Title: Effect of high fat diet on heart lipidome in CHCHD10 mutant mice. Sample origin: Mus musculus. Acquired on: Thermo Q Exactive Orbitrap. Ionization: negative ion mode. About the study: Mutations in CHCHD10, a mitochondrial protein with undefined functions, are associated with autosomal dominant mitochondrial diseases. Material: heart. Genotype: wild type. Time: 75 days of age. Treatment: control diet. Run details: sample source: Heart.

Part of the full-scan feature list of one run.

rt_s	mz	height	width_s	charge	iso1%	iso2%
1143	821.5656	1.1e5	5	-	-	-
1143	233.1544	1.0e5	14	-	-	-
1143	821.6394	9.8e4	7	-	-	-
1143	709.5513	7.9e4	8	-	-	-
1143	1566.9728	6.6e4	6	-	-	-
1144	1584.9369	3.3e5	7	1	86	41
1144	592.5293	2.2e5	21	-	-	-
1144	922.5823	1.9e5	7	1	53	-
1144	936.5924	1.5e5	5	-	-	-
1144	909.6420	1.4e5	6	-	-	-
1144	846.6161	1.1e5	9	-	-	-
1144	824.5819	9.0e4	7	-	-	-
1144	602.8904	8.5e4	17	-	-	-
1144	863.6000	7.2e4	8	-	-	-
1144	816.5175	6.3e4	6	-	-	-
1144	702.5418	5.6e4	6	-	-	-
1146	814.5964	5.7e5	9	1	43	-
1146	864.5759	1.7e5	22	1	56	-
1146	827.5140	1.6e5	6	-	-	-
1146	1266.9842	1.5e5	23	-	-	-
1146	1532.0679	1.3e5	7	-	-	-
1146	729.5889	1.2e5	6	-	-	-
1146	728.5602	1.2e5	9	-	-	-
1146	885.5487	1.2e5	14	-	-	-
1146	807.5834	1.1e5	10	-	-	-
1146	836.5832	8.4e4	9	-	-	-
1146	1399.8671	7.3e4	5	-	-	-
1146	632.8846	6.0e4	8	-	-	-
1147	888.6251	3.7e5	9	1	66	29
1147	1512.0896	3.5e5	7	-	-	-
1147	1555.1501	2.5e5	9	-	-	-
1147	894.6220	2.3e5	9	1	66	-
1147	826.4984	1.6e5	9	-	-	-
1147	1304.0520	1.6e5	8	1	64	-
1148	1586.1504	3.2e5	14	1	86	-
1148	1280.0529	2.3e5	8	1	95	-
1148	841.6427	1.8e5	8	1	40	-
1148	696.4889	1.3e5	11	-	-	-
1148	966.5757	1.0e5	21	-	-	-
1149	1540.0743	2.4e5	8	1	108	-
1149	1585.1370	1.9e5	13	-	-	-
1149	650.9510	1.3e5	14	-	-	-
1149	340.2033	1.1e5	7	-	-	-
1149	327.2329	4.7e4	9	-	-	-
1150	712.5271	3.1e5	12	1	59	-
1150	1495.0942	2.9e5	12	-	-	-
1150	961.4791	2.9e5	10	-	-	-
1150	567.5115	2.8e5	8	1	43	-
1150	481.3325	6.4e4	10	-	-	-
1151	775.1179	3.8e5	9	3	84	-
1151	858.5084	3.6e5	10	-	-	-
1151	1580.1049	3.2e5	8	1	71	47
1151	819.5334	3.2e5	12	-	-	-
1151	1560.1331	2.3e5	10	1	94	59
1151	872.5200	2.0e5	7	-	-	-
1151	754.5560	1.9e5	8	-	-	-
1151	473.2826	1.9e5	13	1	20	-
1151	776.1225	1.9e5	8	-	-	-
1151	832.5010	1.6e5	13	-	-	-
1151	210.3880	9.7e4	10	-	-	-
1151	210.3830	7.1e4	12	-	-	-
1151	209.6802	4.5e4	10	-	-	-
1153	1566.0888	5.2e5	13	1	90	-
1153	904.5051	4.7e5	13	1	37	-
1153	773.9904	3.1e5	9	1	49	-
1153	1556.1048	2.8e5	9	1	91	59
1153	1584.1343	2.1e5	13	-	-	-
1153	1558.9206	1.9e5	9	1	93	-
1153	813.5388	1.8e5	13	-	-	-
1153	888.5272	1.4e5	10	-	-	-
1153	1564.0745	1.3e5	11	-	-	-
1153	459.3269	4.6e4	15	-	-	-
1154	1572.0769	5.6e5	9	1	90	37
1154	773.9741	3.4e5	9	1	59	-
1154	961.6259	3.3e5	13	1	57	-
1154	1521.1439	3.3e5	9	1	61	-
1154	962.4804	2.7e5	10	-	-	-
1154	1494.1068	2.3e5	5	1	123	-
1154	874.4721	1.9e5	8	-	-	-
1154	911.5214	1.6e5	13	-	-	-
1154	1468.8886	1.5e5	7	-	-	-
1155	818.5326	5.5e5	14	-	-	-
1155	866.5900	4.5e5	17	1	55	-
1155	634.8807	1.7e5	41	1	42	-
1155	1546.1722	1.6e5	6	-	-	-
1155	1548.0819	1.2e5	7	-	-	-
1155	593.5324	8.3e4	13	-	-	-
1156	852.5775	1.3e5	20	-	-	-
1156	236.1050	1.3e5	31	-	-	-
1157	859.5220	5.6e5	17	1	44	-
1157	910.5224	3.0e5	15	-	-	-
1157	932.6380	1.5e5	5	-	-	-
1157	1235.8044	8.3e4	10	-	-	-
1158	922.5806	1.2e5	15	-	-	-
1158	1283.7526	9.5e4	10	1	91	-
1158	801.6097	8.9e4	15	-	-	-
1158	814.5622	7.4e4	12	-	-	-
1158	773.5303	6.4e4	7	-	-	-
1159	899.6133	5.2e5	7	1	41	-
1159	866.6299	3.7e5	13	1	48	-
1159	676.5140	3.7e5	7	1	45	-
1159	872.5942	3.4e5	8	1	84	62
1159	858.5248	1.9e5	6	-	-	-
1159	647.5040	1.7e5	10	-	-	-
1159	822.6036	1.7e5	10	1	59	-
1159	562.5194	1.4e5	7	1	56	-
1159	847.5789	7.8e4	16	-	-	-
1159	309.1707	7.2e4	23	-	-	-
1159	242.1759	5.8e4	18	-	-	-
1161	1159.7194	5.4e5	8	1	63	18
1161	1209.7363	3.6e5	10	1	52	36
1161	815.6000	2.1e5	6	-	-	-
1161	630.5146	2.1e5	10	1	46	-
1161	1356.0821	1.8e5	8	1	84	-
1161	1591.0861	1.6e5	5	-	-	-
1161	689.0067	1.2e5	16	-	-	-
1161	886.5567	1.1e5	9	1	53	-
1161	1260.7493	9.0e4	6	-	-	-
1161	1566.9672	8.1e4	24	-	-	-
1161	570.5111	7.6e4	5	-	-	-
1162	1536.0992	2.1e5	13	1	96	-
1162	925.5961	1.0e5	9	-	-	-
1162	846.5761	8.2e4	7	-	-	-
1163	265.1477	9.6e4	14	-	-	-
1164	1265.8103	5.9e5	9	1	60	26
1164	1560.1006	4.1e5	12	1	108	-
1164	979.6377	2.6e5	9	1	55	-
1164	791.9834	2.0e5	12	-	-	-
1164	890.5331	2.0e5	13	1	57	-
1164	979.4870	1.9e5	8	1	92	-
1164	984.5860	1.2e5	6	-	-	-
1164	940.4855	1.1e5	7	-	-	-
1164	997.5301	1.0e5	6	1	40	-
1164	848.6191	1.0e5	7	-	-	-
1164	221.1544	1.0e5	10	-	-	-
1164	1552.1198	1.0e5	9	-	-	-
1164	1298.8407	9.5e4	9	-	-	-
1164	816.5561	6.4e4	13	-	-	-
1165	762.5430	5.7e5	10	1	50	8
1165	876.5173	3.9e5	12	-	-	-
1165	1584.0989	3.3e5	12	1	80	-
1165	924.5971	2.2e5	14	-	-	-
1165	379.2684	1.4e5	20	-	-	-
1165	675.4963	1.4e5	10	-	-	-
1165	938.4871	8.6e4	8	-	-	-
1165	481.3328	7.5e4	7	-	-	-
1165	848.5805	7.0e4	14	-	-	-
1166	754.5623	4.3e5	17	1	26	-
1166	922.5139	3.5e5	12	1	57	21
1166	791.9698	2.1e5	12	1	48	-
1166	701.5101	2.0e5	8	1	72	-
1166	1548.1246	1.3e5	8	-	-	-
1166	893.6104	1.1e5	7	-	-	-
1166	892.4814	1.0e5	10	-	-	-
1166	906.5333	9.1e4	10	-	-	-
1166	942.4837	7.6e4	6	-	-	-
1166	235.9258	6.5e4	21	-	-	-
1167	1562.1111	6.0e5	9	1	89	46
1167	928.5319	3.7e5	14	1	61	-
1167	891.5979	2.7e5	9	-	-	-
1167	851.5178	2.0e5	7	1	61	-
1167	850.5125	1.9e5	12	-	-	-
1167	1297.8369	1.1e5	10	-	-	-
1167	1583.0925	8.8e4	5	-	-	-
1169	836.5436	5.6e5	8	-	-	-
1169	845.5496	2.5e5	13	1	34	-
1169	1281.8431	2.0e5	9	1	80	51
1169	664.3090	1.4e5	8	-	-	-
1169	865.5793	1.2e5	13	-	-	-
1169	793.1565	1.1e5	5	-	-	-
1169	704.5239	9.2e4	3	-	-	-
1169	312.1720	9.2e4	28	-	-	-
1169	944.5052	5.2e4	8	-	-	-
1170	864.6115	4.4e5	10	1	53	-
1170	756.5544	3.7e5	10	1	43	-
1170	231.9315	2.4e5	38	-	-	-
1170	890.5924	1.5e5	7	-	-	-
1170	1574.1242	1.0e5	9	-	-	-
1170	299.2589	5.3e4	15	-	-	-
1170	673.4802	5.2e4	9	-	-	-
1170	831.5530	5.0e4	6	-	-	-
1171	816.6116	5.6e5	10	1	59	-
1171	1494.0911	2.0e5	7	1	74	-
1171	1566.0829	1.3e5	5	1	108	-
1171	667.5159	7.1e4	6	-	-	-
1171	453.2876	6.2e4	14	-	-	-
1172	894.6243	5.6e5	9	1	56	26
1172	768.5174	2.8e5	6	1	72	-
1172	1207.7153	2.5e5	8	-	-	-
1172	736.5707	2.3e5	8	1	56	-
1172	1526.0942	1.9e5	8	1	95	-
1172	1518.0887	1.4e5	8	1	124	-
1172	808.5030	1.1e5	6	-	-	-
1172	937.4803	1.0e5	14	-	-	-
1173	813.5403	3.9e5	8	1	52	-
1173	1580.1642	3.7e5	13	1	95	-
1173	1554.1458	3.4e5	12	1	95	73
1173	1452.0782	3.1e5	8	1	121	66
1173	746.5487	2.3e5	6	-	-	-
1173	886.5192	1.6e5	5	1	48	-
1173	937.6300	1.6e5	7	-	-	-
1173	942.5684	8.6e4	5	-	-	-
1173	1524.0744	7.0e4	5	-	-	-
1174	1528.1116	4.6e5	7	1	85	47
1174	962.6792	2.5e5	8	-	-	-
1174	1478.0962	1.9e5	5	1	63	-
1174	880.5032	1.6e5	7	-	-	-
1174	1462.1203	1.5e5	7	1	128	-
1176	1381.8596	3.9e5	10	1	80	49
1176	789.5595	3.4e5	8	-	-	-
1176	1165.9898	2.6e5	532	-	-	-
1176	747.5729	2.1e5	7	-	-	-
1176	765.5639	1.4e5	5	-	-	-
1176	751.0936	9.0e4	8	-	-	-
1176	201.6508	4.5e4	7	-	-	-
1177	1488.1373	5.7e5	9	1	101	46
1177	798.5614	1.5e5	6	-	-	-
1177	773.5351	7.2e4	8	-	-	-
1178	963.5701	2.1e5	15	-	-	-
1178	1562.1526	1.8e5	14	-	-	-
1178	870.6220	1.6e5	13	-	-	-
1178	980.5351	1.2e5	11	-	-	-
1179	916.5710	3.8e5	14	1	92	-
1179	208.4051	3.0e5	11	-	-	-
1179	831.9899	2.7e5	11	1	56	-
1179	746.5734	2.5e5	10	-	-	-
1179	834.2523	1.8e5	9	-	-	-
1179	884.5766	1.7e5	9	-	-	-
1179	973.6884	1.7e5	13	-	-	-
1179	1019.5399	1.7e5	12	-	-	-
1179	1579.1537	1.5e5	13	-	-	-
1179	1535.1875	1.5e5	7	-	-	-
1179	208.2798	1.3e5	8	-	-	-
1179	775.5911	9.1e4	25	-	-	-
1180	729.5435	5.3e5	10	-	-	-
1180	831.9726	2.4e5	13	2	114	-
1180	1509.1722	2.2e5	9	1	119	-
1181	962.5668	2.5e5	16	-	-	-
1182	1562.2583	2.8e5	9	1	106	57
1182	1563.1548	2.5e5	14	-	-	-
1182	1037.5879	1.2e5	12	-	-	-
1182	200.9098	9.0e4	8	-	-	-
1184	969.5866	1.1e5	33	-	-	-
1184	1552.1894	1.0e5	5	-	-	-
1184	1536.1952	9.4e4	13	-	-	-
1184	204.4839	4.3e4	7	-	-	-
1185	793.5998	5.3e5	12	-	-	-
1185	1355.8431	4.2e5	10	1	63	-
1185	584.5268	4.1e5	9	1	38	-
1185	703.5491	4.0e5	12	-	-	-
1186	795.6362	2.3e5	8	-	-	-
1186	866.6293	2.2e5	18	1	53	-
1186	893.6121	1.1e5	13	-	-	-
1186	775.5996	9.0e4	8	-	-	-
1186	850.5598	8.8e4	10	-	-	-
1186	747.5157	8.1e4	10	-	-	-
1187	756.5547	4.9e5	9	1	53	19
1187	923.6470	4.0e5	15	1	61	-
1187	1553.2003	2.8e5	8	1	92	49
1187	872.6546	2.1e5	14	-	-	-
1187	845.6331	1.6e5	13	-	-	-
1187	1482.9064	1.4e5	10	-	-	-
1187	1557.1654	1.3e5	8	-	-	-
1188	857.5631	1.3e5	10	-	-	-
1188	1537.2039	9.6e4	9	-	-	-
1188	821.5525	8.5e4	7	-	-	-
1188	1591.1497	6.7e4	5	-	-	-
1189	1514.1522	2.5e5	9	1	121	54
1189	875.6150	2.4e5	14	1	62	-
1189	892.6067	1.7e5	15	-	-	-
1189	1588.2738	1.4e5	6	1	52	-
1189	1511.1891	1.4e5	10	1	93	62
1189	1485.1762	1.2e5	8	1	122	-
1189	856.5503	8.0e4	12	-	-	-
1189	1542.1769	6.3e4	8	-	-	-
1189	913.6097	6.1e4	13	-	-	-
1191	926.6106	3.7e5	15	1	59	-
1191	1522.1219	1.5e5	6	1	103	53
1191	918.5842	1.1e5	16	-	-	-
1191	916.6450	8.7e4	8	-	-	-
1191	1233.7332	5.1e4	24	-	-	-
1192	866.5915	5.4e5	14	1	52	-
1192	868.6056	3.1e5	16	1	45	-
1192	769.6199	2.8e5	12	1	48	21
1192	819.6164	2.5e5	14	-	-	-
1192	1213.7569	2.0e5	13	1	34	-
1192	930.5466	1.4e5	9	1	43	-
1192	848.5945	1.4e5	15	-	-	-
1192	888.6037	1.3e5	18	1	46	-
1192	1263.0729	1.2e5	6	1	76	-
1192	1580.2281	1.1e5	6	-	-	-
1192	939.6053	9.8e4	13	-	-	-
1192	847.5683	8.6e4	7	-	-	-
1192	861.7140	7.7e4	12	-	-	-
1192	796.5426	6.9e4	15	-	-	-
1192	663.5299	6.1e4	7	-	-	-
1192	731.5171	5.7e4	6	-	-	-
1193	535.5204	2.7e5	8	1	43	-
1193	842.6298	2.2e5	10	1	42	-
1193	722.6061	1.7e5	9	-	-	-
1193	965.6195	1.2e5	10	1	58	-
1193	847.6946	1.2e5	9	-	-	-
1193	873.6566	1.1e5	16	-	-	-
1193	886.5573	9.5e4	10	-	-	-
1193	862.5190	9.1e4	8	-	-	-
1193	581.1567	8.0e4	7	-	-	-
1193	586.4963	7.6e4	10	1	42	-
1193	852.5270	6.6e4	9	-	-	-
1193	875.7286	6.5e4	6	-	-	-
1193	856.5063	6.0e4	7	-	-	-
1194	836.5443	2.7e5	13	1	64	-
1194	613.5160	2.4e5	13	1	38	-
1194	811.5269	1.8e5	9	1	38	-
1194	879.5477	1.5e5	12	1	42	-
1194	810.5297	1.3e5	33	-	-	-
1194	869.6477	1.3e5	10	-	-	-
1194	890.6308	1.3e5	9	1	56	-
1194	675.5370	9.9e4	10	-	-	-
1194	853.5315	8.5e4	12	-	-	-
1194	1065.9952	6.1e4	74	-	-	-
1194	982.6047	6.1e4	3	-	-	-
1194	1234.7364	5.5e4	14	-	-	-
1195	625.5532	2.0e5	10	1	39	-
1195	713.5261	9.0e4	6	-	-	-
1195	631.5232	6.9e4	8	-	-	-
1195	943.5953	6.1e4	5	-	-	-
1196	695.5042	4.2e5	12	1	61	17
1196	628.5532	3.4e5	9	1	37	-
1196	968.5831	2.0e5	32	-	-	-
1196	816.6212	2.0e5	9	1	40	-
1196	896.6397	1.4e5	9	-	-	-
1196	681.5221	1.2e5	13	1	44	-
1196	760.5664	1.0e5	8	-	-	-
1196	1347.8121	9.0e4	7	1	88	-
1196	994.5981	7.6e4	8	-	-	-
1196	865.5737	7.5e4	9	-	-	-
1196	915.6249	6.9e4	10	-	-	-
1196	877.5309	6.6e4	15	-	-	-
1196	920.6394	6.6e4	5	-	-	-
1196	1036.5716	6.3e4	8	-	-	-
1196	801.5637	6.2e4	8	-	-	-
1196	851.5176	6.0e4	27	-	-	-
1196	948.5945	5.1e4	6	-	-	-
1197	842.5331	2.6e5	26	1	45	-
1197	722.5507	1.2e5	10	1	46	-
1197	859.5274	1.2e5	15	-	-	-
1197	858.5335	1.1e5	26	-	-	-
1197	618.5245	7.9e4	7	-	-	-
1197	885.5496	7.3e4	40	-	-	-
1197	985.5699	5.0e4	22	-	-	-
1197	892.5627	4.8e4	14	-	-	-
1199	825.6070	2.6e5	8	1	70	25
1199	645.5424	2.3e5	10	1	42	-
1199	1331.8186	1.6e5	9	1	84	46
1199	790.5747	1.3e5	13	1	41	-
1199	870.5654	1.1e5	6	1	56	-
1199	1261.7645	8.1e4	13	1	78	-
1199	346.0559	6.3e4	53	-	-	-
1199	1535.1827	5.2e4	10	1	96	-
1199	1528.1118	5.0e4	6	-	-	-
1199	815.6295	4.8e4	21	-	-	-
1199	1467.9763	4.7e4	10	-	-	-
1199	673.4806	4.3e4	23	-	-	-
1200	861.5397	5.1e5	9	1	40	-
1200	912.5362	2.7e5	9	1	49	-
1200	1564.1666	1.5e5	8	1	87	-
1200	929.5276	9.3e4	7	-	-	-
1200	1561.2057	8.1e4	6	-	-	-
1200	902.5101	6.5e4	11	-	-	-
1200	862.6324	6.4e4	17	-	-	-
1200	980.5253	6.0e4	6	1	74	-
1200	709.5620	5.2e4	9	-	-	-
1200	963.6443	4.7e4	9	-	-	-
1201	622.5424	3.7e5	10	1	39	-
1201	639.5322	3.2e5	9	1	40	-
1201	839.5593	2.7e5	12	1	46	-
1201	906.6348	2.2e5	9	1	65	-
1201	1554.1290	1.7e5	7	1	70	40
1201	612.5138	7.0e4	11	-	-	-
1201	1570.1234	5.9e4	6	1	81	-
1201	964.4923	5.2e4	10	-	-	-
1201	777.5044	5.1e4	6	-	-	-
1201	1576.1024	4.6e4	11	-	-	-
1201	974.5068	4.5e4	5	-	-	-
1202	729.5646	4.9e5	10	1	31	-
1202	918.6602	3.9e5	11	1	73	22
1202	786.5271	3.1e5	9	1	49	-
1202	1544.1055	1.5e5	11	1	83	46
1202	715.5772	1.3e5	9	1	33	-
1202	1496.1061	1.0e5	9	1	93	-
1202	601.5153	9.2e4	7	-	-	-
1202	906.5156	8.8e4	7	-	-	-
1202	1520.1034	7.6e4	15	-	-	-
1202	1199.7928	6.2e4	8	-	-	-
1202	1216.7828	5.9e4	7	1	77	-
1202	781.5341	5.5e4	7	1	63	-
1202	934.6563	4.7e4	8	1	94	-
1203	1506.1401	6.4e4	8	1	81	-
1203	888.5737	5.9e4	13	1	56	-
1203	1135.7188	4.7e4	14	1	73	-
